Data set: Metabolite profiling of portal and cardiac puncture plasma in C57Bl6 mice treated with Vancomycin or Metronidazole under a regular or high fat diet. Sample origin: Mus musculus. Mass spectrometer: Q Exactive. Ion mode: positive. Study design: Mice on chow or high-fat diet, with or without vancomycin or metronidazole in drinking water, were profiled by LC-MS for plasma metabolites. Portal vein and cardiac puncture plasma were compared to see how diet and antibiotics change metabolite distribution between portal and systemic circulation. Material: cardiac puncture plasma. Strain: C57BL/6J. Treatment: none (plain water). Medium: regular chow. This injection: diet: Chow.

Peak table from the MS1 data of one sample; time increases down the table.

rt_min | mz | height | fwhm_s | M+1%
4.56 | 74.096 | 2.0e6 | 2 | -
4.57 | 146.979 | 2.4e5 | 20 | -
4.57 | 176.054 | 1.2e6 | 3 | -
4.58 | 180.064 | 8.7e5 | 3 | 9
4.58 | 144.981 | 3.7e5 | 22 | -
4.58 | 172.059 | 2.8e5 | 9 | -
4.58 | 162.054 | 1.6e5 | 6 | -
4.59 | 233.040 | 2.2e5 | 7 | -
4.59 | 176.054 | 1.4e6 | 2 | 7
4.59 | 190.070 | 1.1e6 | 9 | 8
4.59 | 134.044 | 5.7e5 | 4 | 6
4.60 | 222.015 | 2.6e5 | 8 | -
4.61 | 220.018 | 8.1e5 | 8 | -
4.62 | 130.049 | 1.4e6 | 11 | 6
4.62 | 134.044 | 4.6e5 | 2 | -
4.63 | 83.060 | 7.1e5 | 6 | -
4.63 | 127.038 | 4.6e5 | 10 | -
4.63 | 275.068 | 3.3e5 | 6 | -
4.63 | 210.096 | 2.7e5 | 9 | -
4.63 | 332.328 | 1.1e6 | 7 | 24
4.63 | 140.106 | 5.2e5 | 12 | -
4.63 | 76.039 | 2.8e5 | 5 | -
4.63 | 137.045 | 2.7e5 | 6 | -
4.63 | 80.947 | 1.6e5 | 25 | -
4.63 | 360.360 | 1.6e5 | 7 | 28
4.63 | 118.049 | 3.6e5 | 5 | -
4.63 | 122.096 | 2.4e5 | 11 | -
4.64 | 276.072 | 3.3e5 | 8 | -
4.64 | 228.106 | 1.9e5 | 10 | -
4.64 | 251.045 | 2.4e5 | 3 | -
4.65 | 236.163 | 2.1e5 | 2 | -
4.65 | 368.422 | 1.9e5 | 6 | 25
4.65 | 304.297 | 1.7e6 | 7 | 22
4.65 | 102.127 | 6.3e5 | 15 | 8
4.65 | 285.088 | 4.2e5 | 9 | 15
4.65 | 262.072 | 2.7e5 | 10 | -
4.65 | 195.068 | 2.6e5 | 4 | -
4.65 | 228.267 | 2.4e5 | 7 | -
4.65 | 203.052 | 2.0e5 | 9 | -
4.65 | 260.163 | 1.8e5 | 3 | 22
4.65 | 246.058 | 1.7e5 | 7 | 13
4.66 | 83.060 | 6.7e5 | 2 | -
4.66 | 262.178 | 5.5e5 | 13 | 18
4.66 | 162.075 | 4.0e5 | 12 | -
4.66 | 186.221 | 3.6e5 | 8 | 16
4.66 | 127.038 | 4.8e5 | 4 | 9
4.67 | 145.049 | 5.8e5 | 11 | -
4.67 | 131.069 | 5.3e5 | 4 | 8
4.67 | 261.088 | 3.2e5 | 13 | -
4.67 | 208.132 | 1.7e5 | 3 | -
4.67 | 261.129 | 3.4e5 | 5 | 12
4.67 | 385.270 | 2.0e5 | 3 | -
4.68 | 85.028 | 6.6e5 | 11 | -
4.68 | 198.042 | 4.8e5 | 2 | -
4.68 | 480.274 | 1.9e5 | 2 | -
4.68 | 208.026 | 1.9e5 | 2 | -
4.69 | 154.016 | 4.6e5 | 2 | -
4.69 | 184.026 | 4.5e5 | 2 | -
4.69 | 226.036 | 8.7e5 | 3 | -
4.69 | 97.028 | 3.3e5 | 11 | -
4.69 | 190.013 | 2.7e5 | 1 | -
4.69 | 337.271 | 2.5e5 | 2 | -
4.70 | 180.086 | 8.4e5 | 11 | -
4.70 | 282.277 | 3.7e5 | 2 | -
4.70 | 366.098 | 3.8e5 | 2 | -
4.72 | 139.053 | 7.7e5 | 2 | -
4.72 | 640.539 | 4.8e5 | 2 | -
4.72 | 157.040 | 9.3e5 | 2 | -
4.73 | 157.040 | 1.6e6 | 2 | -
4.73 | 259.073 | 1.4e6 | 2 | -
4.73 | 163.059 | 7.3e5 | 8 | -
4.74 | 161.026 | 7.7e5 | 7 | -
4.74 | 160.131 | 6.7e5 | 5 | -
4.74 | 160.191 | 4.2e5 | 4 | -
4.74 | 218.047 | 3.6e5 | 3 | -
4.75 | 256.174 | 1.2e6 | 9 | -
4.75 | 160.133 | 9.6e5 | 3 | -
4.75 | 322.140 | 5.4e5 | 4 | -
4.75 | 168.064 | 4.4e5 | 3 | -
4.76 | 640.538 | 9.6e5 | 5 | -
4.76 | 533.529 | 4.4e5 | 4 | -
4.76 | 171.148 | 3.8e5 | 2 | -
4.76 | 226.127 | 2.9e5 | 2 | -
4.76 | 284.204 | 4.7e5 | 6 | -
4.77 | 233.061 | 9.9e5 | 2 | -
4.77 | 83.015 | 8.4e5 | 5 | -
4.77 | 240.179 | 4.7e5 | 3 | -
4.77 | 160.074 | 2.8e5 | 7 | -
4.79 | 101.003 | 1.6e6 | 7 | -
4.81 | 157.028 | 2.3e6 | 5 | -
4.81 | 157.029 | 1.7e6 | 3 | -
4.81 | 130.158 | 9.1e5 | 5 | -
4.81 | 130.060 | 4.5e5 | 2 | -
4.81 | 83.016 | 4.5e5 | 6 | -
4.82 | 160.135 | 8.0e5 | 3 | -
4.82 | 391.099 | 1.5e6 | 3 | -
4.84 | 640.555 | 3.8e5 | 2 | -
4.85 | 160.194 | 3.0e5 | 2 | -
4.85 | 151.061 | 8.0e5 | 4 | -
4.86 | 127.038 | 1.4e6 | 2 | -
